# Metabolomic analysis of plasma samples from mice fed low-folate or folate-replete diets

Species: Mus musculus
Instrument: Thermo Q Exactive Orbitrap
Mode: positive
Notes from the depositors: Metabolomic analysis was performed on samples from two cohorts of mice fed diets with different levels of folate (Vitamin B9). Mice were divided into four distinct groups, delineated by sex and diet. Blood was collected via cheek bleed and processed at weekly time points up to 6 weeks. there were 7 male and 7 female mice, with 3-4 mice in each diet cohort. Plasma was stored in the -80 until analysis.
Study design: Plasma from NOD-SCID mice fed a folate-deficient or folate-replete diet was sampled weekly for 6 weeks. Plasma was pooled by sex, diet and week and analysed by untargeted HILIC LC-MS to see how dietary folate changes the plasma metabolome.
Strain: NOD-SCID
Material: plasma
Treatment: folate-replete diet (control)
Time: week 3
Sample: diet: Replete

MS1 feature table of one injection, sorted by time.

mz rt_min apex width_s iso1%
291.119 11.42 5.9e5 10 -
405.161 11.42 5.3e5 11 -
234.145 11.42 5.3e5 25 -
203.140 11.42 1.1e5 7 -
164.930 11.44 2.5e5 70 -
822.274 11.44 2.4e5 15 -
762.591 11.44 1.6e5 11 -
753.446 11.44 1.5e5 11 -
811.665 11.46 2.5e5 37 -
204.147 11.46 1.8e5 14 -
334.124 11.48 2.1e5 6 -
822.338 11.48 1.1e5 11 -
255.164 11.50 1.9e5 26 -
191.139 11.52 3.0e5 23 -
798.872 11.52 2.4e5 19 -
813.619 11.52 2.0e5 7 -
242.642 11.52 1.3e5 10 -
142.086 11.52 1.0e5 19 -
776.485 11.53 4.0e5 17 -
144.066 11.53 1.1e5 14 -
434.105 11.55 2.6e5 10 -
452.080 11.55 1.9e5 10 -
465.052 11.55 1.8e5 8 -
298.052 11.57 3.0e5 11 -
638.182 11.57 1.9e5 6 -
471.059 11.57 1.8e5 8 -
735.348 11.59 1.8e5 10 -
84.044 11.61 1.6e5 45 -
290.146 11.63 2.1e5 11 -
515.249 11.63 2.0e5 11 -
262.907 11.63 9.2e4 15 -
392.055 11.65 4.4e5 11 -
175.119 11.65 1.4e5 15 -
798.897 11.67 2.5e5 12 -
298.137 11.69 2.2e5 12 -
487.243 11.71 2.5e5 10 -
822.278 11.71 1.5e5 13 -
755.766 11.73 1.8e5 17 -
217.106 11.75 1.8e5 13 -
433.204 11.75 1.6e5 10 -
144.066 11.75 1.1e5 6 -
900.047 11.77 1.3e5 11 -
142.086 11.77 9.2e4 32 -
263.087 11.77 8.7e4 6 -
205.155 11.79 3.4e5 29 -
207.124 11.79 1.2e5 19 -
113.071 11.79 9.3e4 7 -
262.140 11.81 7.5e5 12 -
716.481 11.81 1.5e5 8 -
132.077 11.81 7.7e4 6 -
194.988 11.83 2.2e5 11 -
133.097 11.83 1.3e5 13 -
391.960 11.83 1.0e5 29 -
220.925 11.85 2.5e5 64 -
405.199 11.85 2.3e5 31 -
138.055 11.87 2.0e5 97 -
241.154 11.87 1.4e5 112 -
157.170 11.89 9.3e5 49 11
125.107 11.89 8.9e4 8 -
735.776 11.91 4.3e5 8 -
218.150 11.93 8.9e5 15 14
755.631 11.95 3.0e5 15 -
673.229 11.95 2.3e5 90 -
834.598 11.95 1.2e5 18 -
201.984 11.97 5.3e5 12 -
290.087 11.97 1.4e5 50 -
97.991 11.97 1.2e5 41 -
245.948 11.97 1.0e5 7 -
144.066 11.97 9.8e4 10 -
84.081 11.99 1.8e5 18 -
154.044 11.99 9.7e4 15 -
172.153 11.99 7.8e4 11 -
129.102 12.01 7.9e5 17 -
171.138 12.01 1.0e5 115 -
164.067 12.01 9.8e4 25 -
423.182 12.01 7.9e4 11 -
74.096 12.03 9.8e4 20 -
307.083 12.05 5.0e5 12 25
616.159 12.05 1.7e5 8 -
298.187 12.05 1.3e5 11 -
613.158 12.07 8.6e5 12 27
310.087 12.07 8.4e5 12 -
641.148 12.07 3.5e5 12 -
236.073 12.07 1.9e5 29 -
310.588 12.07 1.5e5 12 -
173.117 12.07 7.8e4 10 -
635.140 12.09 1.9e5 10 -
252.049 12.09 1.1e5 15 -
735.278 12.09 9.2e4 10 -
735.775 12.13 3.6e5 12 -
128.954 12.13 3.2e5 43 -
235.080 12.13 2.9e5 45 -
261.121 12.13 1.3e5 31 -
396.915 12.15 1.1e5 21 -
105.954 12.15 8.6e4 11 -
798.895 12.19 1.3e5 10 -
190.050 12.19 8.2e4 11 -
175.144 12.21 7.2e5 8 -
375.053 12.21 2.0e5 7 -
731.604 12.23 1.6e5 53 -
